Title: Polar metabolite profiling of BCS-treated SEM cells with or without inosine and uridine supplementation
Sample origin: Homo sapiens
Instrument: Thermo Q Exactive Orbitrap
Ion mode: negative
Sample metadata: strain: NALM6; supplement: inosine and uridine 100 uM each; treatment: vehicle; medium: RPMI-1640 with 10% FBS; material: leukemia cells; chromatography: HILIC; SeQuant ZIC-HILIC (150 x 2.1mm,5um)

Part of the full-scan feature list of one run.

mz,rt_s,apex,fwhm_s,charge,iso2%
282.020,610,8.2e5,13,-,-
267.036,610,4.0e5,27,-,-
422.778,610,3.5e5,15,-,-
732.049,610,3.3e5,15,-,-
114.021,610,1.7e5,12,-,-
367.486,611,1.2e6,15,2,-
134.987,611,1.1e6,5,-,-
195.052,611,4.9e5,17,-,-
168.985,611,4.5e5,94,-,-
308.981,611,1.8e5,27,-,-
439.022,611,1.8e5,10,-,-
86.001,611,1.6e5,17,-,-
99.009,612,1.4e6,7,-,-
392.903,612,5.4e5,17,-,-
587.979,612,4.1e5,16,-,-
379.007,612,2.1e5,27,-,-
81.778,612,2.1e5,13,-,-
563.935,612,1.9e5,9,-,-
263.976,613,1.7e6,17,-,-
78.959,613,7.6e5,17,-,-
71.014,613,6.0e5,9,-,-
545.968,613,4.9e5,15,-,-
158.923,613,1.4e5,8,-,-
87.009,614,1.6e6,5,-,-
112.989,614,7.8e5,10,-,-
402.995,614,6.0e5,16,-,-
228.984,614,3.3e5,23,-,-
423.069,614,3.3e5,16,-,-
331.494,614,2.9e5,15,-,-
368.486,614,2.6e5,12,-,-
105.509,614,1.7e5,17,-,-
81.046,614,1.4e5,9,-,-
516.973,616,5.3e5,14,2,-
177.031,616,3.5e5,103,-,-
158.926,616,3.4e5,19,-,-
371.539,616,2.2e5,7,-,-
99.009,617,1.1e6,8,-,-
134.049,617,9.5e5,13,-,-
289.115,617,3.8e5,16,-,-
483.043,617,3.2e5,27,-,-
114.057,617,1.6e5,45,-,-
263.058,617,1.3e5,28,-,-
87.009,618,1.2e6,6,-,-
264.473,618,1.2e6,17,-,-
189.022,618,3.2e5,28,-,-
243.015,618,2.5e5,16,-,-
757.967,618,2.4e5,21,-,-
102.020,618,9.2e4,10,-,-
310.988,619,3.0e5,59,-,-
350.976,619,1.7e5,24,-,-
317.015,619,1.3e5,20,-,-
280.056,619,1.3e5,20,-,-
309.046,620,1.2e6,19,-,-
362.052,620,1.7e5,21,-,-
530.959,620,1.7e5,16,-,-
207.094,620,1.6e5,20,-,-
297.153,620,1.5e5,29,-,-
417.041,620,1.2e5,12,-,-
381.068,621,4.2e5,21,-,-
207.007,621,2.8e5,12,-,-
368.008,621,2.5e5,19,-,-
164.029,621,2.3e5,21,-,-
242.176,621,2.3e5,23,-,-
389.016,621,1.9e5,20,-,-
346.057,621,1.4e5,9,-,-
130.089,621,1.3e5,7,-,-
407.083,621,1.3e5,54,-,-
146.019,621,1.3e5,10,-,-
422.797,623,3.0e5,15,-,-
157.015,623,1.9e5,29,-,-
180.060,623,1.7e5,6,-,-
399.042,623,1.4e5,38,-,-
242.013,623,1.3e5,32,-,-
87.009,624,1.3e6,8,-,-
602.987,624,3.4e5,45,-,-
310.050,624,1.8e5,17,-,-
241.012,624,1.5e5,12,-,-
116.984,624,6.7e4,9,-,-
112.989,625,7.9e5,21,-,-
71.014,625,4.7e5,6,-,-
76.970,625,4.6e5,139,-,-
367.973,625,1.5e5,68,-,-
291.036,626,1.8e5,15,-,-
178.993,626,1.6e5,15,-,-
188.021,626,1.5e5,7,-,-
139.005,626,1.4e5,35,-,-
259.022,627,8.5e5,13,-,-
188.983,627,2.5e5,28,-,-
461.057,627,2.1e5,15,-,-
452.992,627,1.8e5,28,-,-
326.188,627,1.2e5,35,-,-
106.024,627,1.1e5,17,-,-
94.030,627,7.7e4,8,-,-
364.041,628,1.2e6,23,1,-
260.992,628,1.5e5,21,-,-
321.001,628,1.1e5,32,-,-
372.003,630,4.3e5,15,-,-
467.046,630,2.7e5,20,-,-
229.987,630,1.5e5,34,-,-
227.202,630,1.1e5,84,-,-
119.036,630,8.9e4,22,-,-
84.009,631,1.6e5,29,-,-
580.026,631,1.6e5,13,-,-
465.088,631,1.5e5,27,-,-
241.060,631,1.4e5,15,-,-
247.046,631,1.1e5,13,-,-
205.036,631,1.1e5,10,-,-
118.024,631,9.8e4,26,-,-
341.073,632,1.5e6,16,1,-
134.990,632,6.6e5,10,-,-
135.075,632,5.6e5,6,-,-
129.040,632,1.4e5,22,-,-
197.997,632,1.4e5,11,-,-
81.046,632,1.3e5,27,-,-
193.008,632,1.0e5,11,-,-
144.032,632,9.8e4,23,-,-
461.073,632,9.1e4,8,-,-
115.041,632,8.5e4,23,-,-
357.046,633,1.6e5,13,-,-
299.041,633,1.6e5,19,-,-
185.113,633,1.3e5,9,-,-
171.140,633,7.8e4,7,-,-
117.021,634,1.2e6,11,-,-
71.014,634,4.5e5,12,-,-
357.970,634,3.5e5,15,-,-
557.081,634,3.4e5,17,-,-
152.037,634,1.8e5,35,-,-
382.965,634,1.8e5,10,-,-
177.041,634,1.8e5,23,-,-
221.031,634,1.6e5,8,-,-
393.981,634,1.5e5,36,-,-
261.061,634,1.4e5,20,-,-
248.973,634,1.1e5,7,-,-
100.008,634,9.2e4,15,-,-
92.026,634,7.7e4,13,-,-
346.056,634,6.9e4,11,-,-
539.069,635,4.3e5,19,-,-
275.041,635,3.5e5,28,-,-
263.041,635,3.1e5,19,-,-
396.971,635,2.4e5,26,-,-
206.031,635,1.4e5,16,-,-
410.959,635,1.4e5,41,-,-
303.084,635,1.4e5,8,-,-
421.042,635,1.2e5,32,-,-
368.966,635,1.1e5,11,-,-
96.009,635,1.1e5,23,-,-
125.037,635,1.1e5,6,-,-
433.061,635,9.7e4,6,-,-
367.051,637,4.2e5,32,-,-
170.011,637,2.0e5,86,-,-
368.977,637,1.5e5,14,-,-
400.994,637,1.3e5,19,-,-
100.012,637,9.9e4,19,-,-
146.019,637,9.8e4,48,-,-
308.051,637,7.5e4,7,-,-
211.019,637,6.1e4,8,-,-
72.993,638,5.3e5,11,-,-
88.040,638,2.0e5,8,-,-
667.023,638,1.9e5,23,-,-
295.031,638,1.3e5,20,-,-
236.998,638,1.1e5,7,-,-
202.073,638,9.8e4,11,-,-
168.014,638,6.9e4,12,-,-
89.024,639,1.7e6,15,1,-
235.046,639,6.7e5,16,1,-
451.073,639,3.0e5,15,-,-
246.990,639,2.2e5,12,-,-
440.085,639,1.5e5,7,-,-
135.014,639,1.3e5,27,-,-
121.004,639,1.3e5,11,-,-
199.171,639,1.2e5,22,-,-
129.023,639,1.1e5,11,-,-
517.996,639,9.8e4,14,-,-
263.021,640,3.9e5,13,-,-
154.976,640,2.1e5,12,-,-
262.025,640,1.6e5,6,-,-
509.059,640,9.7e4,8,-,-
307.031,640,8.8e4,12,-,-
306.940,640,7.0e4,6,-,-
75.009,641,1.5e6,19,-,-
184.987,641,1.1e6,19,-,-
291.016,641,2.7e5,16,-,-
352.041,641,2.6e5,51,-,-
312.172,641,1.1e5,14,-,-
154.982,641,1.0e5,23,-,-
111.021,641,9.9e4,12,-,-
294.179,641,8.9e4,21,-,-
120.003,642,2.5e5,19,-,-
319.011,642,2.0e5,16,-,-
427.073,642,2.0e5,38,-,-
78.959,642,1.9e5,20,-,-
135.048,642,1.5e5,12,-,-
423.248,642,1.3e5,12,-,-
303.016,642,1.2e5,13,-,-
382.965,642,1.2e5,63,-,-
394.992,642,1.1e5,68,-,-
219.032,642,1.1e5,12,-,-
208.987,642,7.3e4,6,-,-
261.948,644,3.8e5,13,-,-
149.010,644,2.9e5,15,-,-
295.885,644,1.5e5,44,-,-
205.160,644,1.4e5,64,-,-
491.048,644,1.1e5,18,-,-
555.065,644,1.1e5,25,-,-
485.095,644,9.0e4,19,-,-
139.024,644,7.8e4,14,-,-
165.068,644,6.9e4,8,-,-
437.073,644,6.1e4,11,-,-
96.960,645,5.1e5,28,-,-
402.011,645,2.1e5,16,-,-
297.883,645,1.5e5,27,-,-
212.998,645,1.1e5,42,-,-
156.031,645,1.0e5,74,-,-
154.001,645,9.0e4,7,-,-
395.063,645,8.9e4,14,-,-
481.064,645,7.3e4,9,-,-
290.020,645,7.2e4,11,-,-
479.048,645,6.8e4,25,-,-
117.021,646,1.0e6,11,-,-
135.074,646,4.0e5,6,-,-
239.004,646,2.9e5,29,-,-
295.067,646,1.5e5,26,-,-
449.038,646,1.4e5,16,-,-
326.964,646,1.0e5,22,-,-
154.063,646,9.0e4,68,-,-
134.026,646,8.8e4,12,-,-
161.037,646,8.1e4,18,-,-
89.024,647,1.5e6,73,-,-
265.056,647,4.3e5,14,-,-
525.053,647,3.7e5,9,-,-
477.069,647,2.3e5,44,-,-
141.021,647,1.5e5,58,-,-
130.089,647,1.2e5,29,-,-
540.089,647,1.0e5,19,-,-
189.005,647,8.5e4,7,-,-
454.091,647,7.7e4,8,-,-
111.029,647,7.6e4,13,-,-
127.005,648,1.6e6,34,-,-
541.085,648,3.4e5,26,-,-
404.028,648,2.7e5,20,-,-
343.031,648,1.8e5,20,-,-
254.979,648,1.7e5,15,-,-
197.997,648,1.6e5,11,-,-
288.976,648,1.5e5,29,-,-
409.031,648,1.3e5,37,-,-
291.053,648,1.2e5,16,-,-
479.085,648,1.1e5,11,-,-
311.062,648,9.6e4,11,-,-
219.041,648,7.6e4,8,-,-
524.058,648,7.2e4,11,-,-
422.073,648,6.9e4,11,-,-
337.022,649,2.3e5,20,-,-
580.957,649,1.2e5,16,-,-
233.155,649,1.2e5,22,-,-
441.069,649,1.0e5,8,-,-
238.008,649,9.4e4,22,-,-
273.025,649,9.3e4,12,-,-
546.986,649,9.0e4,9,-,-
171.104,649,7.4e4,21,-,-
85.004,649,6.8e4,7,-,-
334.046,651,1.9e6,19,-,-
285.025,651,3.5e5,16,-,-
365.035,651,3.2e5,21,1,-
558.113,651,1.1e5,20,-,-
231.051,651,8.8e4,8,-,-
93.035,651,8.0e4,40,-,-
121.042,651,6.9e4,7,-,-
377.072,651,6.8e4,16,-,-
96.960,652,7.3e5,7,-,-
408.059,652,5.9e5,29,-,-
71.014,652,3.3e5,42,-,-
168.982,652,2.8e5,11,-,-
406.044,652,1.8e5,32,-,-
201.005,652,1.1e5,22,-,-
317.052,652,1.0e5,18,-,-
241.036,652,9.1e4,18,-,-
453.993,652,8.3e4,16,-,-
566.082,652,5.7e4,5,-,-
426.069,653,1.7e6,35,-,-
483.043,653,1.3e6,12,1,-
495.043,653,5.4e5,12,1,-
578.960,653,5.0e5,21,1,-
523.074,653,4.7e5,56,1,-
440.998,653,3.8e5,12,1,-
482.046,653,3.8e5,9,-,-
371.538,653,2.6e5,11,-,-
395.027,653,1.9e5,19,-,-
157.016,653,1.9e5,39,-,-
128.000,653,1.8e5,55,-,-
188.021,653,1.3e5,49,-,-
494.047,653,1.2e5,18,-,-
745.088,653,9.3e4,8,-,-
319.048,653,7.5e4,11,-,-
130.016,653,7.3e4,7,-,-
112.989,654,5.0e5,40,-,-
439.034,654,4.0e5,9,-,-
135.075,654,1.8e5,7,-,-
484.062,654,1.7e5,12,-,-
509.059,654,1.0e5,8,-,-
205.036,654,9.9e4,12,-,-
87.009,655,1.1e6,34,-,-
117.021,655,7.9e5,56,-,-
409.099,655,7.7e5,18,1,-
485.059,655,4.4e5,11,1,-
353.053,655,2.2e5,11,-,-
390.981,655,1.6e5,18,-,-
238.979,655,1.4e5,62,-,-
273.061,655,1.2e5,12,-,-
168.013,655,1.1e5,26,-,-
257.030,655,1.0e5,26,-,-
409.064,655,1.0e5,11,-,-
284.267,655,9.6e4,15,-,-
461.015,655,8.5e4,7,-,-
213.977,655,7.7e4,32,-,-
362.084,655,7.3e4,7,-,-
181.027,655,6.7e4,13,-,-
279.036,656,1.2e6,14,1,-
313.004,656,1.2e6,28,-,-
426.057,656,7.4e5,11,-,-
193.036,656,3.6e5,16,-,-
393.048,656,3.6e5,28,-,-
312.008,656,3.0e5,27,-,-
744.086,656,2.1e5,15,-,-
497.059,656,1.7e5,12,-,-
417.052,656,1.7e5,13,-,-
91.022,656,1.5e5,22,-,-
467.085,656,1.3e5,20,-,-
522.078,656,1.3e5,54,-,-
151.982,656,7.9e4,27,-,-
100.988,658,5.5e5,15,-,-
137.026,658,1.6e5,29,-,-
276.987,658,1.2e5,62,-,-
219.176,658,9.2e4,35,-,-
349.041,658,7.8e4,12,-,-
291.008,658,7.7e4,38,-,-
338.966,659,4.9e5,16,-,-
247.007,659,2.4e5,9,-,-
441.050,659,1.9e5,9,-,-
443.013,659,1.6e5,12,-,-
407.063,659,1.5e5,26,-,-
451.053,659,1.0e5,11,-,-
483.079,659,9.7e4,13,-,-
234.030,659,8.2e4,9,-,-
264.474,659,8.0e4,6,-,-
89.010,660,2.7e5,16,-,-
235.027,660,2.4e5,23,-,-
418.959,660,2.3e5,11,-,-
160.031,660,2.0e5,12,-,-
175.034,660,1.8e5,56,-,-
505.083,660,1.6e5,29,-,-
283.067,660,1.5e5,12,-,-
441.034,660,9.8e4,8,-,-
318.992,660,9.6e4,14,-,-
238.007,660,8.8e4,8,-,-
175.087,660,7.8e4,22,-,-
363.068,660,7.4e4,12,-,-
213.988,660,7.0e4,9,-,-
383.053,660,7.0e4,11,-,-
233.011,661,1.7e6,15,1,-
261.006,661,8.2e5,15,1,-
161.027,661,8.2e5,13,-,-
365.017,661,5.8e5,12,1,-
110.971,661,5.3e5,16,-,-
232.015,661,5.1e5,12,-,-
416.943,661,4.2e5,13,-,-
245.011,661,3.3e5,14,-,-
340.982,661,2.4e5,13,-,-
155.036,661,1.8e5,20,-,-
200.954,661,1.6e5,15,-,-
364.021,661,1.5e5,8,-,-
262.025,661,1.4e5,14,-,-
328.980,661,9.8e4,21,-,-
318.980,661,9.6e4,8,-,-
255.015,661,8.6e4,18,-,-
263.021,662,5.7e5,14,1,-
322.971,662,5.2e5,15,-,-
588.075,662,4.0e5,14,-,-
336.057,662,2.6e5,36,-,-
201.052,662,2.3e5,19,-,-
132.000,662,1.4e5,13,-,-
290.004,662,1.4e5,15,-,-
392.053,662,1.2e5,25,-,-
114.986,662,1.1e5,13,-,-
290.020,662,8.0e4,12,-,-
236.998,662,7.6e4,18,-,-
132.996,663,6.3e5,12,-,-
221.939,663,5.5e5,14,-,-
204.980,663,4.5e5,12,-,-
299.916,663,4.3e5,11,1,-
200.966,663,3.3e5,14,-,-
323.006,663,3.2e5,14,-,-
376.894,663,3.1e5,12,-,-
320.991,663,2.8e5,11,-,-
300.914,663,2.7e5,12,-,-
226.932,663,2.3e5,12,-,-
510.956,663,2.0e5,15,-,-
321.008,663,1.8e5,14,-,-
202.942,663,1.7e5,13,-,-
611.147,663,1.5e5,12,-,-
377.015,663,1.2e5,25,-,-
